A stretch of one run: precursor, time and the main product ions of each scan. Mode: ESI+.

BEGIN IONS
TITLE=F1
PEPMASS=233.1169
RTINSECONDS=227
91.026 47
92.029 4
103.028 6
105.044 27
115.029 12
117.045 30
128.038 5
129.046 12
141.048 11
142.052 2
153.048 7
154.054 3
155.038 3
155.064 24
156.070 4
165.051 4
178.058 29
179.065 8
180.069 2
189.052 6
190.059 12
191.067 79
192.073 21
193.079 4
202.059 12
203.068 90
204.076 65
205.083 46
206.088 8
215.070 7
216.078 7
217.084 38
218.092 100
219.097 14
231.101 7
233.117 65
END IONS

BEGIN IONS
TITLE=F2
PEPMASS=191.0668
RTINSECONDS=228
91.027 1
115.029 3
144.080 1
152.040 2
163.033 1
165.049 30
166.053 4
178.059 5
188.044 1
189.052 44
191.067 100
END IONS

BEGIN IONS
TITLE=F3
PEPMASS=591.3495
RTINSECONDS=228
91.026 1
105.044 3
117.045 3
155.062 2
191.066 4
205.084 1
218.093 1
233.118 18
234.120 3
278.178 100
279.181 25
280.186 2
END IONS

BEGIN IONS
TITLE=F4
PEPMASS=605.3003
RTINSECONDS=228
91.025 1
105.043 4
117.043 3
155.064 1
179.065 2
184.054 1
191.065 2
207.096 1
233.117 20
234.121 4
278.178 100
279.181 23
280.185 3
END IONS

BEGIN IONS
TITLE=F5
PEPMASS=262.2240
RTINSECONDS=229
88.048 17
118.066 6
148.991 6
152.935 5
164.966 4
214.200 100
215.208 6
218.087 5
262.223 30
END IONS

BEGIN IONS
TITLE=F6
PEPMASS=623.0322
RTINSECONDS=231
289.932 5
331.943 7
351.950 5
393.965 16
413.969 11
415.967 9
455.982 13
457.981 5
475.990 15
477.985 28
540.004 77
541.006 7
558.015 24
623.032 100
END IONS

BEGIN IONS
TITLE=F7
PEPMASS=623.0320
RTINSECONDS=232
289.931 5
331.945 8
333.942 4
351.951 5
393.964 15
413.969 11
415.967 10
455.983 14
457.979 6
475.990 19
477.986 28
540.004 84
541.006 8
558.015 23
623.031 100
END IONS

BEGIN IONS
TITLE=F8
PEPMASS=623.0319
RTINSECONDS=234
125.967 4
269.924 4
287.938 4
289.933 4
329.951 4
331.944 10
351.953 8
353.946 4
393.963 21
413.970 13
415.965 12
455.981 17
457.980 5
475.990 17
477.985 34
540.004 87
541.007 10
558.014 31
623.032 100
END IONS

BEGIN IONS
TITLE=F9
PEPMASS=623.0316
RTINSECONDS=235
125.967 4
289.930 6
331.945 10
351.951 7
353.945 4
373.956 4
393.964 19
413.970 10
415.965 14
455.982 19
457.981 6
475.990 21
477.985 31
540.004 86
541.005 10
558.015 27
623.032 100
END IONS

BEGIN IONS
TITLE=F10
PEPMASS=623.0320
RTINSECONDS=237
125.968 4
287.933 5
289.933 6
291.929 4
331.944 8
351.950 8
353.947 4
373.957 5
393.964 18
395.958 4
413.970 13
415.966 11
455.985 15
457.980 5
475.990 20
477.986 32
540.004 89
541.007 10
558.016 30
623.031 100
END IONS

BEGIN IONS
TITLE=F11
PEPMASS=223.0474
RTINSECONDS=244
73.016 12
74.020 4
91.030 6
120.968 4
130.975 5
132.995 5
150.999 6
154.043 4
164.963 6
169.014 8
180.965 7
189.001 5
190.983 71
191.984 9
192.980 8
207.015 78
208.017 12
208.996 100
209.998 17
210.993 16
END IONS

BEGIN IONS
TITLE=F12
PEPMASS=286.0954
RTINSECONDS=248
131.056 5
139.981 5
184.096 10
212.089 18
268.084 100
269.089 9
END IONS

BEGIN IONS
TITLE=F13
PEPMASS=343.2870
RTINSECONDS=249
95.058 2
211.084 6
212.092 4
240.217 25
241.224 2
266.069 3
268.042 3
268.082 88
269.087 12
270.095 4
286.094 2
298.097 100
299.097 9
316.105 5
END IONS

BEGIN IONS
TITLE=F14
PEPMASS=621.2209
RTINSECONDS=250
322.095 100
323.098 20
324.100 2
540.004 2
END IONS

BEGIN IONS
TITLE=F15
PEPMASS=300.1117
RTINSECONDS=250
184.093 6
212.090 12
213.094 2
268.084 100
269.087 14
270.089 2
286.096 4
END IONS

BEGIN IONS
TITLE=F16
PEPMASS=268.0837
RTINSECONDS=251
156.060 3
168.061 1
184.094 66
185.097 8
196.094 3
212.090 60
213.093 6
240.087 2
268.083 100
END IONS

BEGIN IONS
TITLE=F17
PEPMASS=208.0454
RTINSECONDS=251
70.947 49
84.930 26
125.962 20
162.038 15
184.093 100
END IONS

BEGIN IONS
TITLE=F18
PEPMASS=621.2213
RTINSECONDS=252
204.956 3
245.922 2
248.961 2
269.926 4
289.929 5
291.927 4
309.940 2
311.938 3
322.095 76
323.097 14
329.949 4
331.943 11
332.930 2
333.943 3
351.953 6
352.935 2
353.950 4
354.930 3
371.957 3
373.955 4
393.964 21
395.960 4
413.973 12
415.966 14
455.982 17
457.975 5
475.990 20
476.989 3
477.985 37
478.988 4
494.001 3
540.003 100
541.007 9
558.014 31
559.018 5
602.022 2
END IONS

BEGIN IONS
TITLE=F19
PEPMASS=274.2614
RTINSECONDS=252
70.035 2
85.073 1
88.047 10
102.064 3
105.043 1
106.060 7
212.221 1
218.095 1
230.233 4
256.249 18
257.253 4
274.261 100
END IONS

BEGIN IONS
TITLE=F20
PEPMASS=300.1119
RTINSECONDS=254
168.057 1
184.094 3
196.095 1
212.090 14
240.088 3
252.052 2
268.083 100
269.087 13
270.086 1
286.095 2
END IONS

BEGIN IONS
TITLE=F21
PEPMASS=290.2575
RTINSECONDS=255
74.030 2
88.048 15
118.061 7
122.056 2
228.217 1
242.233 100
243.237 13
272.245 3
290.257 32
END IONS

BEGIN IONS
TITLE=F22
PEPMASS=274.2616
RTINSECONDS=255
91.025 3
105.043 9
106.060 7
117.043 9
121.080 3
155.064 5
164.962 3
179.064 4
191.067 7
205.084 5
212.222 8
218.093 6
230.122 2
233.114 7
256.251 19
274.262 100
END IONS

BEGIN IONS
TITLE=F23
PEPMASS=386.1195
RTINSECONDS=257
92.022 4
106.040 7
107.043 2
108.018 8
125.034 6
153.056 5
155.990 10
159.059 1
172.064 1
186.065 1
202.080 3
214.068 4
215.077 8
229.093 100
230.100 40
231.109 45
232.111 4
245.086 3
268.085 2
293.061 11
305.116 5
306.127 1
320.139 9
321.143 1
386.122 64
END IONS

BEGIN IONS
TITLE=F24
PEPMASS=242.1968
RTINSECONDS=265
81.043 15
112.962 16
121.041 14
130.977 18
148.991 16
184.091 100
212.090 52
END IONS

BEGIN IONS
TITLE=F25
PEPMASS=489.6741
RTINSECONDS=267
268.084 8
269.088 1
305.071 3
314.076 9
319.087 11
328.092 28
329.095 3
333.103 52
334.105 5
335.100 1
342.108 100
343.111 10
344.105 2
370.089 1
388.101 2
489.674 20
END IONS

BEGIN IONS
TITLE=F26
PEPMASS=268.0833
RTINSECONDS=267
156.060 2
168.060 1
184.093 66
185.097 8
196.094 3
212.090 54
213.094 6
240.087 2
268.084 100
END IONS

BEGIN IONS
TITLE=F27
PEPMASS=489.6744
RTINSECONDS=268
268.084 9
269.088 1
305.069 2
314.076 10
315.078 1
316.075 1
319.087 9
320.089 1
328.092 32
329.095 3
333.103 38
334.104 4
335.101 1
342.108 100
343.111 10
344.106 2
370.087 1
388.099 3
489.674 11
END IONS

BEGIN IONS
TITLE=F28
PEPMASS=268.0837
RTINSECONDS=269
156.058 2
168.059 1
169.069 2
184.059 1
184.093 59
185.096 8
196.094 3
197.067 1
212.090 52
213.093 5
214.099 1
240.088 3
268.084 100
END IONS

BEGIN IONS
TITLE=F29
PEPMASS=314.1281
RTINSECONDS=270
184.093 4
212.090 10
213.094 1
268.083 100
269.087 14
270.090 2
286.095 4
END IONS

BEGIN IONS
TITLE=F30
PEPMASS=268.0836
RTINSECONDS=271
105.042 1
130.981 1
136.038 2
154.974 1
156.060 3
168.059 1
169.068 2
181.068 1
182.078 1
184.062 1
184.093 61
185.098 6
196.092 1
197.067 2
198.070 1
212.090 52
213.094 8
214.097 1
219.224 1
226.238 1
240.085 2
268.083 100
END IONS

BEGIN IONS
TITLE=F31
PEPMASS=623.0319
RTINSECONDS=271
289.932 5
290.915 4
331.944 9
336.112 10
351.950 5
353.949 4
393.963 17
413.972 12
415.967 9
455.981 14
457.979 5
475.988 17
477.986 35
478.983 5
540.004 78
541.010 8
558.015 27
623.031 100
END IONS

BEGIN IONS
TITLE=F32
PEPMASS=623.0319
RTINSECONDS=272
331.942 9
336.111 7
351.950 5
393.963 15
413.969 10
415.966 11
455.984 14
457.982 5
475.990 15
477.986 31
540.004 80
541.009 6
558.014 27
559.018 4
623.031 100
END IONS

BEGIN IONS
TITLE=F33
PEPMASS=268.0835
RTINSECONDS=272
136.038 4
141.045 1
156.061 2
158.975 1
169.068 1
184.094 49
185.096 11
196.094 4
212.090 51
213.093 4
214.096 1
226.238 1
240.086 2
268.083 100
END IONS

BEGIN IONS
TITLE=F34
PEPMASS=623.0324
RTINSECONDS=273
125.967 4
289.931 6
291.925 4
331.945 10
336.112 5
351.953 7
353.947 5
373.958 5
393.964 19
395.960 4
413.971 14
415.966 11
455.983 16
457.980 4
475.990 20
477.986 33
540.004 86
541.008 9
558.014 28
623.031 100
END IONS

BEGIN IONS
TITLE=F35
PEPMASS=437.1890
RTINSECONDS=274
267.072 6
268.083 36
298.068 4
334.089 6
337.191 7
398.089 5
416.096 10
437.186 100
END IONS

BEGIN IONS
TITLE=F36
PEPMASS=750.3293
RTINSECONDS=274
184.054 2
336.110 100
337.113 19
338.116 4
386.988 1
437.187 15
438.186 2
439.201 2
578.857 1
702.133 2
END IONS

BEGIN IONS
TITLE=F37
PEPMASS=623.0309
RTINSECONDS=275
125.968 4
269.926 4
289.933 4
290.915 5
331.944 10
333.939 4
336.111 12
337.113 4
351.951 9
393.965 17
395.961 4
413.972 16
415.967 12
455.982 17
457.979 5
475.988 18
477.986 33
478.981 4
540.004 86
541.006 9
558.015 26
623.032 100
END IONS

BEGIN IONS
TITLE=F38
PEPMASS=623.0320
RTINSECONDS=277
125.967 4
289.933 5
290.918 4
291.927 5
311.936 4
331.944 10
351.951 7
353.947 5
373.953 4
393.964 22
395.963 4
413.969 12
415.964 11
455.982 19
457.980 4
475.991 18
477.986 37
540.004 91
541.005 9
558.015 31
559.018 4
623.033 100
END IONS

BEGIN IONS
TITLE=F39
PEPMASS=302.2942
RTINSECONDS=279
84.934 3
88.049 10
102.066 4
106.062 7
133.077 4
268.082 8
282.265 3
284.283 10
302.294 100
END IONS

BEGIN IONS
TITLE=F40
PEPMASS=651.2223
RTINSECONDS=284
335.208 2
336.111 100
337.096 96
337.224 2
338.100 17
339.106 2
446.738 2
638.318 2
END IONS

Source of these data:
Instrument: impact HD
Run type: pooled QC
Study: Mount Pisgah Mushrooms 2019 Samples
